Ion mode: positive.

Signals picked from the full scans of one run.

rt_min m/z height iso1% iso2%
6.29 553.797 7.4e3 54 -
6.29 760.927 5.0e3 87 -
6.30 990.119 7.6e3 60 -
6.30 270.144 6.4e3 - -
6.30 463.760 6.0e3 46 -
6.30 981.628 5.7e3 125 -
6.30 837.840 5.4e3 130 -
6.30 290.177 4.9e3 - -
6.30 729.416 4.3e3 - -
6.31 503.277 1.8e4 - -
6.31 926.517 1.2e4 44 -
6.31 291.617 7.8e3 27 -
6.31 517.813 7.4e3 - -
6.31 685.393 7.2e3 38 -
6.31 681.423 6.4e3 136 -
6.31 361.517 3.9e3 - -
6.31 295.642 3.9e3 - -
6.31 770.949 3.7e3 - -
6.31 771.965 2.7e4 84 -
6.31 502.213 2.3e4 - -
6.31 522.797 2.0e4 24 -
6.31 258.643 2.0e4 34 -
6.31 516.047 1.9e4 - -
6.31 478.550 1.8e4 - -
6.31 500.985 1.7e4 - -
6.31 521.639 1.5e4 71 -
6.31 626.393 1.3e4 22 -
6.31 485.778 1.3e4 - -
6.31 527.301 1.3e4 - -
6.31 997.676 1.0e4 - -
6.31 763.619 9.4e3 - -
6.31 268.318 9.2e3 - -
6.31 502.345 9.2e3 - -
6.31 336.220 7.1e3 20 -
6.31 351.868 6.2e3 40 -
6.31 730.903 6.2e3 48 -
6.31 140.543 6.1e3 - -
6.31 296.055 5.8e3 - -
6.31 200.973 5.1e3 - -
6.31 872.856 3.8e3 150 -
6.31 790.935 3.7e3 76 -
6.32 269.647 2.7e4 - -
6.32 518.732 2.5e4 - -
6.32 289.177 2.1e4 44 -
6.32 507.555 1.5e4 - -
6.32 351.202 1.4e4 70 -
6.32 796.975 1.0e4 - -
6.32 641.367 7.0e3 - -
6.32 298.143 6.4e3 35 -
6.32 268.824 6.2e3 - -
6.32 314.029 5.9e3 - -
6.32 516.646 4.7e3 81 -
6.32 791.949 4.5e3 - -
6.32 806.465 4.2e3 - -
6.32 567.270 3.4e3 - -
6.32 297.148 1.4e4 36 -
6.32 366.336 1.3e4 25 -
6.32 374.188 1.3e4 38 -
6.32 159.947 7.1e3 - -
6.32 603.411 5.8e3 38 -
6.32 362.521 3.9e3 - -
6.32 527.803 3.6e3 - -
6.32 782.950 3.5e3 99 -
6.32 357.859 3.4e3 - -
6.33 534.790 1.1e4 40 16
6.33 342.336 1.0e4 24 -
6.33 805.464 1.0e4 92 -
6.33 543.273 8.5e3 55 -
6.33 564.774 6.5e3 104 -
6.33 143.952 4.2e3 - -
6.33 564.314 2.3e4 - -
6.33 136.931 4.6e3 - -
6.33 185.077 4.0e3 - -
6.33 275.131 3.7e3 - -
6.34 797.474 1.3e4 81 -
6.34 565.783 1.1e4 51 -
6.34 277.665 1.0e4 37 -
6.34 768.499 8.0e3 50 -
6.34 148.532 5.4e3 - -
6.34 299.171 4.1e3 - -
6.34 530.319 3.6e3 - -
6.34 540.308 3.5e3 - -
6.34 240.099 1.3e4 - -
6.34 557.797 1.3e4 46 -
6.34 557.290 7.7e3 - -
6.34 520.833 6.7e3 - -
6.34 784.966 3.9e3 74 -
6.35 788.986 1.0e4 97 -
6.35 559.384 8.9e3 - -
6.35 365.203 7.6e3 - -
6.35 539.312 6.3e3 64 -
6.35 326.111 3.9e3 - -
6.35 365.533 3.9e3 - -
6.35 301.634 1.6e4 40 -
6.35 272.666 1.3e4 23 -
6.35 778.989 8.3e3 93 -
6.35 318.616 8.2e3 - -
6.35 586.303 5.9e3 - -
6.35 810.485 5.0e3 75 -
6.35 665.258 4.5e3 - -
6.35 818.469 3.9e3 - -
6.35 541.328 3.8e3 57 -
6.35 664.244 3.8e3 - -
6.35 570.808 3.4e3 - -
6.36 560.309 8.1e3 - -
6.36 318.117 7.5e3 - -
6.36 602.274 7.2e3 - -
6.36 485.262 4.9e3 - -
6.36 603.296 1.7e4 21 -
6.36 521.789 9.3e3 - -
6.36 306.131 5.0e3 - -
6.36 618.246 4.7e3 - -
6.36 619.263 3.7e3 - -
6.37 471.331 2.6e4 - -
6.37 399.250 1.5e4 - -
6.37 402.355 7.1e3 21 -
6.37 553.319 4.8e3 - -
6.37 629.317 3.7e3 - -
6.37 473.265 2.7e4 21 -
6.37 337.273 2.4e4 19 -
6.37 435.305 6.2e3 47 -
6.37 365.133 5.7e3 - -
6.37 611.251 5.3e3 - -
6.37 315.180 4.9e3 - -
6.37 488.583 4.9e3 - -
6.37 274.121 4.8e3 - -
6.37 327.238 4.1e3 - -
6.38 332.331 2.6e4 21 -
6.38 421.233 2.3e4 17 5
6.38 472.360 1.6e4 - -
6.38 547.235 1.5e4 22 -
6.38 271.154 1.1e4 - -
6.38 356.279 5.9e3 - -
6.38 465.259 5.3e3 24 -
6.38 491.274 3.7e3 - -
6.38 383.278 2.6e4 - -
6.38 531.269 1.2e4 23 -
6.38 279.092 8.4e3 - -
6.38 570.341 8.4e3 26 -
6.38 61.008 6.0e3 - -
6.38 91.505 5.8e3 - -
6.38 73.532 3.7e3 - -
6.39 428.328 1.4e4 - -
6.39 384.307 6.8e3 24 -
6.39 81.521 2.0e4 - -
6.39 317.208 1.5e4 - -
6.39 277.216 8.1e3 - -
6.39 128.951 5.8e3 - -
6.39 158.961 4.3e3 - -
6.39 272.933 4.2e3 - -
6.40 97.992 2.4e4 - -
6.40 214.918 2.2e4 - -
6.40 84.960 1.8e4 - -
6.40 110.008 9.3e3 - -
6.40 303.232 9.0e3 21 -
6.40 167.012 8.9e3 - -
6.40 327.246 3.8e3 - -
6.40 151.035 3.5e3 - -
6.40 142.976 1.7e4 - -
6.40 143.996 9.5e3 - -
6.40 140.999 8.7e3 - -
6.40 123.040 8.5e3 - -
6.40 130.966 7.7e3 - -
6.40 255.945 7.6e3 - -
6.40 156.041 4.9e3 18 -
6.40 198.940 3.9e3 - -
6.40 185.114 3.9e3 - -
6.40 184.985 3.7e3 - -
6.40 125.082 3.7e3 - -
6.40 232.927 3.4e3 - -
6.41 124.086 2.7e4 - -
6.41 158.027 1.8e4 - -
6.41 90.507 1.4e4 - -
6.41 626.372 7.8e3 26 -
6.41 112.978 6.3e3 - -
6.41 99.513 4.8e3 - -
6.41 225.911 4.5e3 - -
6.41 371.766 3.5e3 53 -
6.41 134.117 3.5e3 - -
6.42 399.770 7.6e3 17 -
6.42 128.019 4.7e3 - -
6.42 572.369 4.2e3 33 -
6.43 82.015 4.0e3 - -
6.43 782.565 1.2e4 44 -
6.43 725.555 7.0e3 46 -
6.43 507.295 6.2e3 47 -
6.43 586.242 3.6e3 - -
6.44 279.096 8.7e3 - -
6.44 536.229 8.6e3 - -
6.44 301.609 7.0e3 34 -
6.44 284.330 5.9e3 - -
6.44 581.252 4.4e3 - -
6.44 629.314 2.2e4 22 -
6.44 480.817 2.1e4 31 -
6.44 251.642 1.8e4 34 -
6.44 498.230 1.5e4 - -
6.44 457.203 1.4e4 - -
6.44 308.294 1.3e4 21 -
6.44 510.355 7.8e3 - -
6.44 278.604 7.0e3 - -
